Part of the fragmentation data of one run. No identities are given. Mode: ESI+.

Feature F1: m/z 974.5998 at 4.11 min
STRONG [>40%]: 974.5986
WEAK [<10%]: 86.0450,116.0309,156.0397,163.0013,217.0867,226.0974,229.1252,245.0897,320.1458,341.1682,360.1923,383.2273,394.2395,395.2505,428.1989,460.2547,528.3129,564.3049,593.8641,635.3083,708.4358,709.4394,770.6579,912.9254,971.3945,971.5572,972.4520

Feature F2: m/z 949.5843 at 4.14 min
STRONG [>40%]: 949.5833
WEAK [<10%]: 86.0457,183.1184,210.0659,211.1155,229.1290,244.1019,245.0818,255.1067,263.1518,320.1398,338.1918,406.2581,437.2673,519.3557,520.3110,538.3293,541.2338,602.4207,619.3896,630.4138,631.4227,637.3922,708.4297,709.4423,946.4720,946.5856,947.5306

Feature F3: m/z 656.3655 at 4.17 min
STRONG [>40%]: 229.1302,281.1305
MEDIUM [10-40%]: 70.0110,110.0243,120.0385,184.0764,230.1329,244.1078,282.1343,428.2077
WEAK [<10%]: 116.0277,129.0628,195.0620,197.1020,211.1137,227.0746,238.1379,245.0917,284.1400,336.1468,339.1202,429.2164,525.2606,535.0927,573.1603,653.3494,654.2288,654.3824

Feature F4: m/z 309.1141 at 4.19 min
STRONG [>40%]: 309.1141
MEDIUM [10-40%]: 70.0097,110.0264
WEAK [<10%]: 95.0009,96.0317,112.0447,113.0151,116.0302,123.0367,136.0355,140.9603,152.9089,170.9261,172.9197,175.0878,188.9355,195.0710,231.0973

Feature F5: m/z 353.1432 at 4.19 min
STRONG [>40%]: 353.1446
MEDIUM [10-40%]: 70.0110,86.0470,110.0261
WEAK [<10%]: 83.9910,84.0294,101.0236,104.9482,116.0301,120.0373,122.0244,130.0260,131.0270,135.0447,152.1065,168.0492,179.0340,180.0920,188.0394,194.0917,217.0681,250.0638,266.1390,295.1165

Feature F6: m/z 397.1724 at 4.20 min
STRONG [>40%]: 397.1743
MEDIUM [10-40%]: 110.0261
WEAK [<10%]: 70.0107,84.0291,86.0499,98.9277,102.0076,129.0610,136.0372,148.0248,157.0684,166.0520,175.0410,178.1021,183.1167,199.0399,201.0576,222.0861,226.0987,239.0929,240.0597,245.1022,257.0985,267.0946,297.0530,307.1455,311.1290,381.1896

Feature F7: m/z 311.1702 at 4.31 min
STRONG [>40%]: 209.0911
MEDIUM [10-40%]: 110.9997,153.0177,191.0751,210.0932,237.0879
WEAK [<10%]: 98.0174,98.9287,108.9854,109.0566,110.0258,125.0233,135.0102,145.0650,149.0226,152.9118,154.0216,166.0269,170.9219,175.0893,176.0518,181.0195,188.9396,190.9325,193.0585,219.0713,267.0770,309.1128

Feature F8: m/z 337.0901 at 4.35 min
STRONG [>40%]: 110.0274
MEDIUM [10-40%]: 70.0112,84.0304,101.9038,120.0416,136.0364,179.9317,197.9462,215.9586,244.1441,274.9537,335.2090,337.0886
WEAK [<10%]: 95.0073,102.0123,116.0279,119.9181,129.0604,147.0768,155.0573,155.9421,165.0201,217.1093,221.0871,226.1264,235.1049,249.1104,266.1408

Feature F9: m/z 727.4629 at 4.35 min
STRONG [>40%]: 313.1588,394.2235,412.2351,483.2762
MEDIUM [10-40%]: 72.0264,157.0978,185.0994,295.1470,384.2386,395.2267,413.2363,484.2796
WEAK [<10%]: 86.0449,132.0601,136.0369,171.0796,183.1193,211.1182,245.1626,284.1715,285.1658,296.1513,314.1594,366.2262,374.1541,414.2393,596.3669,597.3701

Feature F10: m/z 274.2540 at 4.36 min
STRONG [>40%]: 274.2536
MEDIUM [10-40%]: 256.2392
WEAK [<10%]: 70.0121,83.0084,88.0274,98.9289,102.0464,106.0427,116.9433,120.0388,132.0498,134.9557,138.0295,184.0457,195.0576,211.0925,230.2263,231.0969,257.2435

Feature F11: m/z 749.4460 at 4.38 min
STRONG [>40%]: 749.4448
MEDIUM [10-40%]: 636.3608
WEAK [<10%]: 70.0096,86.0458,129.0603,229.1325,235.1217,244.1066,313.1594,376.1673,381.1630,388.2041,398.2311,399.2374,437.1887,437.2689,487.2381,523.2656,590.3510,618.3522,619.3494,637.3594,638.3613,705.4174,706.4087,731.4382,746.4619,747.4496

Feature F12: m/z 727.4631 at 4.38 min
STRONG [>40%]: 313.1591,394.2222,398.2308,412.2346,483.2756
MEDIUM [10-40%]: 72.0268,120.0377,157.0987,183.1161,185.0971,211.1163,295.1470,314.1634,374.1516,384.2387,395.2230,399.2339,413.2429,484.2773
WEAK [<10%]: 171.0795,245.1654,296.1484,375.1559,402.1506,416.2071,428.2033,485.2798,493.2286

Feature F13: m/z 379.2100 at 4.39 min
STRONG [>40%]: 376.2475,377.2517
MEDIUM [10-40%]: 209.1019,218.1033,292.1842,293.1842,294.1737,302.1697,303.1734
WEAK [<10%]: 86.0453,125.0301,126.0127,126.0343,192.0751,208.1158,210.1042,211.0929,219.0858,219.1069,220.0926,266.1160,275.1549,276.1584,277.1584,295.1736,304.1762,359.2387,379.2096

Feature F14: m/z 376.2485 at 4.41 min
STRONG [>40%]: 376.2484
MEDIUM [10-40%]: 209.1012,292.1840,293.1705,302.1689
WEAK [<10%]: 70.0099,124.0437,125.0299,126.0145,191.0882,208.1179,210.1021,211.1046,218.1024,219.0894,274.1701,275.1554,276.1597,294.1736,303.1717,304.1742,343.2117,358.2355,359.2390

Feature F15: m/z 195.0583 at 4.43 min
STRONG [>40%]: 138.0275
MEDIUM [10-40%]: 110.0269,123.0006,195.0589
WEAK [<10%]: 68.9904,80.9935,83.0086,90.8979,108.0112,108.9948,111.0120,130.9214,132.9180,139.0322,142.9146,150.9319,181.0039

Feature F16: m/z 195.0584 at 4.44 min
STRONG [>40%]: 138.0277
MEDIUM [10-40%]: 110.0263,123.0017,195.0585
WEAK [<10%]: 68.9901,83.0097,88.9209,90.9008,98.9290,108.9957,111.0100,112.9363,116.9461,124.0054,129.9527,132.9193,135.0259,139.0319,142.9165,148.9353,150.9315,151.0248,154.0370,168.9476,178.9341

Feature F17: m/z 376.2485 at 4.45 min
STRONG [>40%]: 376.2486
MEDIUM [10-40%]: 209.1000,292.1839,293.1705,302.1693
WEAK [<10%]: 70.0114,83.9936,84.0305,98.9298,110.0272,116.9434,125.0271,126.0130,129.0639,149.0218,192.0812,208.1193,210.1005,218.1033,234.9343,266.1149,274.1712,275.1559,276.1571,294.1701,303.1719,358.2404,359.2413

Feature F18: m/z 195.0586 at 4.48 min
STRONG [>40%]: 138.0275
MEDIUM [10-40%]: 110.0277,123.0011,195.0581
WEAK [<10%]: 69.9943,72.8828,83.0103,98.9278,108.0113,108.9973,111.0304,124.0072,132.9189,136.0072,139.0316,142.9156,148.9383,150.9315

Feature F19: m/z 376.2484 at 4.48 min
STRONG [>40%]: 376.2479
MEDIUM [10-40%]: 209.1005,292.1840,293.1689,302.1694
WEAK [<10%]: 70.0106,84.0297,110.0271,125.0293,126.0141,129.0598,148.0233,149.0245,208.1168,210.0882,218.1032,219.0888,228.0859,274.1678,274.9550,275.1567,276.1561,282.0710,294.1844,303.1735,343.2117,358.2403,359.2381

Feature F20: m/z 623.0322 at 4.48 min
STRONG [>40%]: 540.0023,623.0333
MEDIUM [10-40%]: 331.9398,393.9606,415.9614,455.9790,475.9899,477.9833,558.0150
WEAK [<10%]: 269.9175,289.9219,351.9467,398.2309,413.9688,457.9732,478.9876,541.0048

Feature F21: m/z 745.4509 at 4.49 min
STRONG [>40%]: 745.4515
MEDIUM [10-40%]: 398.2297,399.2285
WEAK [<10%]: 86.0464,154.9482,229.1288,313.1539,415.2113,483.2769,566.1439,596.3655,636.3487,742.3464

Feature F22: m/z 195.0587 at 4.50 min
STRONG [>40%]: 138.0279
MEDIUM [10-40%]: 110.0266,123.0011,195.0587
WEAK [<10%]: 70.9039,72.8839,80.9947,82.0010,83.0098,108.9952,111.0109,118.8778,124.0051,132.9186,139.0315,150.9318,151.0252,154.0411,168.9510,173.9533

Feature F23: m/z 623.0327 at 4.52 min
STRONG [>40%]: 540.0028,623.0331
MEDIUM [10-40%]: 393.9594,413.9688,415.9627,455.9795,475.9887,477.9836,541.0061,558.0135
WEAK [<10%]: 289.9234,291.9177,331.9362,351.9451,395.9561,457.9777,559.0157

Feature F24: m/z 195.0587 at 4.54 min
STRONG [>40%]: 138.0273
MEDIUM [10-40%]: 110.0266,123.0018,195.0587
WEAK [<10%]: 70.0102,70.9032,72.8831,83.0091,84.0282,95.0004,96.0029,97.0280,108.9125,108.9957,111.0312,120.9866,132.9191,136.0060,139.0315,142.9163,149.0259,150.9318,167.0333,168.9456

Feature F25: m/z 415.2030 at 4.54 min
STRONG [>40%]: 119.0430
MEDIUM [10-40%]: 107.0398,120.0450,135.0408
WEAK [<10%]: 86.0104,91.0079,104.0182,104.9451,110.0273,115.0147,117.0347,119.0684,129.0168,129.0624,133.0260,134.9535,154.1232,155.0482,161.0621,259.1044,261.0506,292.9676,353.1935,356.2225,359.2032,371.2000,391.1266,413.2658

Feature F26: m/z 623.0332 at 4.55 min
STRONG [>40%]: 540.0027,623.0331
MEDIUM [10-40%]: 393.9590,415.9651,455.9802,475.9884,477.9825,558.0118
WEAK [<10%]: 331.9347,351.9455,353.9406,413.9663,457.9778,478.9805,541.0049

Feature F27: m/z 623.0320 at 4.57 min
STRONG [>40%]: 540.0040,623.0312
MEDIUM [10-40%]: 393.9597,413.9676,415.9623,455.9794,475.9888,477.9827,558.0169
WEAK [<10%]: 287.9297,289.9226,309.9339,331.9371,351.9469,353.9409,373.9521,395.9545,478.9841,541.0057

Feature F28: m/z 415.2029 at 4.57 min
STRONG [>40%]: 119.0424
MEDIUM [10-40%]: 107.0409,135.0409,353.1864
WEAK [<10%]: 110.0297,115.0097,116.0266,120.0473,136.0369,137.0451,154.1230,185.1355,237.1114,241.0497,256.9443,259.0629,259.1003,300.2246,335.1758,337.0886,354.1973,357.1246,371.2002

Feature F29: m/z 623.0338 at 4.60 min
STRONG [>40%]: 540.0037,623.0322
MEDIUM [10-40%]: 393.9589,413.9664,415.9625,455.9792,475.9877,477.9820,558.0137
WEAK [<10%]: 289.9252,291.9207,331.9372,333.9371,351.9449,391.9667,395.9554,457.9771,478.9836,541.0057,559.0149

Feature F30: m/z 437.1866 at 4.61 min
STRONG [>40%]: 437.1849
MEDIUM [10-40%]: 251.1915
WEAK [<10%]: 80.8961,83.9945,84.0296,110.0264,129.0642,130.0083,199.0808,303.1022

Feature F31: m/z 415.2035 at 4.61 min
STRONG [>40%]: 119.0434
MEDIUM [10-40%]: 107.0400,120.0447,135.0422,210.1935
WEAK [<10%]: 70.0101,86.0445,100.0274,104.9477,112.0469,116.0269,116.9464,129.0636,154.1214,211.1976,233.1403,253.1724,259.1021,266.0966,267.2197,270.0697,274.9470,299.2165,300.2199,301.2258,339.2072,371.1639,372.1998

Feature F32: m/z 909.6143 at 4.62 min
STRONG [>40%]: 182.0861,295.1843,394.2572,477.2976,495.3156,576.3737,665.4261
MEDIUM [10-40%]: 272.1416,296.1872,371.2164,478.3030,496.3132,577.3746,594.3823,595.3895,666.4283,667.4371,779.5143
WEAK [<10%]: 183.0897,267.1863,366.2619,395.2676,437.1829,438.1902,451.2796,497.3193,578.3917,778.5226

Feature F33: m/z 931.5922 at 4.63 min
STRONG [>40%]: 931.5914
WEAK [<10%]: 86.0469,182.0870,205.0681,223.0822,295.1886,302.1313,325.1964,341.1703,377.1700,378.1752,395.2641,396.2693,438.2892,439.2975,440.2985,478.3047,528.2884,551.3781,576.3854,577.3725,578.3624,666.4275,772.4940,818.5010,819.5124,887.5730,928.5870

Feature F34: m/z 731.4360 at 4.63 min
STRONG [>40%]: 731.4363
MEDIUM [10-40%]: 618.3463
WEAK [<10%]: 229.1326,286.9556,311.1260,324.1698,331.1480,337.0890,363.1708,387.2161,395.2235,435.2092,505.2589,520.3083,572.3362,619.3544

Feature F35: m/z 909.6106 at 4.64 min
STRONG [>40%]: 182.0864,295.1843,394.2586,477.2987,495.3138,576.3740,594.3829,665.4241
MEDIUM [10-40%]: 154.0860,296.1876,366.2718,371.2155,385.2317,478.3049,496.3175,577.3818,578.3844,595.3871,666.4304,778.5126
WEAK [<10%]: 201.0935,245.1640,267.1849,272.1447,357.2387,367.2658,395.2591,779.5100

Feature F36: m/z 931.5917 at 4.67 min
STRONG [>40%]: 931.5933
MEDIUM [10-40%]: 377.1701
WEAK [<10%]: 86.0463,155.0430,223.0826,274.1323,280.1133,296.1931,297.1886,302.1356,325.1985,327.1912,378.1677,379.1716,438.2910,439.2892,478.3008,551.3818,552.3787,577.3724,578.3722,595.3904,666.4254,667.4424,818.5068,819.5022,927.5480,928.5691

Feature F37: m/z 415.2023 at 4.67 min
STRONG [>40%]: 119.0428
MEDIUM [10-40%]: 107.0414,120.0459,135.0424
WEAK [<10%]: 84.0299,91.0064,104.9464,110.0273,133.0257,136.0419,149.0219,211.1185,215.9613,244.1086,353.1805,371.1973,413.1900

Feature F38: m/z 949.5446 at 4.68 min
STRONG [>40%]: 949.5475
WEAK [<10%]: 230.0895,320.1462,403.2639,903.5306,904.5228,909.5643,947.5436

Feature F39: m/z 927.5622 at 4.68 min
STRONG [>40%]: 377.1677,438.2890,576.3753,665.4239
MEDIUM [10-40%]: 86.0448,182.0855,267.1956,295.1864,325.1972,394.2602,439.2883,477.3088,478.3001,490.2640,495.3140,551.3793,577.3781,594.3762,666.4240,778.5153,818.5203,927.5648
WEAK [<10%]: 302.1352,326.1983,378.1696,496.3137,852.5215,892.5930

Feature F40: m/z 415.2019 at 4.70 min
STRONG [>40%]: 119.0434
MEDIUM [10-40%]: 120.0458,135.0413
WEAK [<10%]: 70.0106,91.0097,107.0026,107.0400,110.0276,116.0260,129.0110,129.0632,133.0244,136.0442,155.0461,179.9329,210.1891,245.0567,273.1192,292.9632,337.0849,413.2073,413.2572

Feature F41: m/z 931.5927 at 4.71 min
STRONG [>40%]: 931.5888
WEAK [<10%]: 155.0468,205.0695,223.0842,244.1095,341.1615,377.1667,410.2915,437.1837,438.2852,496.3175,552.3842,560.0312,577.3634,666.4199,772.4971,815.4567,818.4957,927.5826,928.5706,929.5577

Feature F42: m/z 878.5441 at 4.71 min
STRONG [>40%]: 878.5403
WEAK [<10%]: 321.1458,731.4639,732.4949,814.3004

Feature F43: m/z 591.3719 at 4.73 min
STRONG [>40%]: 478.2804,591.3721
MEDIUM [10-40%]: 365.1902,479.2812
WEAK [<10%]: 84.0287,116.0298,126.9948,136.0353,195.0616,212.1100,217.0579,253.0664,303.1420,337.0891,432.2737,471.1682

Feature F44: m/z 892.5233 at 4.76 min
STRONG [>40%]: 892.5225
WEAK [<10%]: 297.2002,320.1490,321.1437,325.2002,438.2898,439.2942,440.3018,552.3851,553.3829,745.4465,746.4559,747.4557

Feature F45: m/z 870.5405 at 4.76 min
STRONG [>40%]: 320.1445,325.1964,438.2888
MEDIUM [10-40%]: 86.0464,155.0454,297.2000,321.1468,326.1986,433.2371,439.2937,551.3773
WEAK [<10%]: 70.0103,87.0496,156.0448,199.1524,211.1177,223.0814,274.1391,298.2056,319.1749,322.1459,327.2034,410.2910,411.2877,434.2421,436.2432,440.2972,552.3864

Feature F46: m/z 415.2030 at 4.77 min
STRONG [>40%]: 119.0428
MEDIUM [10-40%]: 107.0411,110.0260,133.0270,135.0402,396.2128
WEAK [<10%]: 70.0105,86.0459,117.0268,120.0474,129.0617,140.0421,149.0212,169.0622,213.0751,254.1478,274.9516,329.1586,357.1331,413.1680

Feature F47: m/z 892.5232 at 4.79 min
STRONG [>40%]: 892.5231
WEAK [<10%]: 229.1277,230.0950,245.1055,320.1394,337.0881,438.2894,439.2879,440.2959,552.3801,560.8545,745.4494,746.4525,747.4445

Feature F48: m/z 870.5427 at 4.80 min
STRONG [>40%]: 320.1441,325.1973,438.2863
MEDIUM [10-40%]: 86.0467,155.0450,321.1475,326.1977,439.2901,551.3800
WEAK [<10%]: 70.0111,196.9636,223.0834,230.0882,297.2017,302.1329,410.2928,411.2942,433.2356,552.3785

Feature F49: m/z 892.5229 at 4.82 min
STRONG [>40%]: 892.5262
MEDIUM [10-40%]: 745.4527
WEAK [<10%]: 154.9512,217.0914,229.1295,235.1193,320.1478,321.1450,325.2010,348.2172,380.2681,383.2199,461.3049,462.3110,574.3923,746.4590,747.4797

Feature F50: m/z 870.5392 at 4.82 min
STRONG [>40%]: 320.1452,325.1957,438.2880
MEDIUM [10-40%]: 86.0443,155.0455,223.0824,321.1474,326.2010,433.2357,439.2959,551.3762,552.3923
WEAK [<10%]: 297.2011,337.0926,410.3023,434.2479,437.1839,789.0712

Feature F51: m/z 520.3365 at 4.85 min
STRONG [>40%]: 184.0424
MEDIUM [10-40%]: 104.0624,520.3331
WEAK [<10%]: 86.0451,111.0392,124.9584,157.0600,163.0091,185.0473,186.9662,258.0870,289.1395,337.2603,357.1335,437.1831,459.1615,477.2358,502.3224,518.2893

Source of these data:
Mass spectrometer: impact HD
This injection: time: 48 h; run type: medium control; extract: 50% methanol-water; setting: anaerobic; medium: diluted BHI; treatment: coffee extract
Title: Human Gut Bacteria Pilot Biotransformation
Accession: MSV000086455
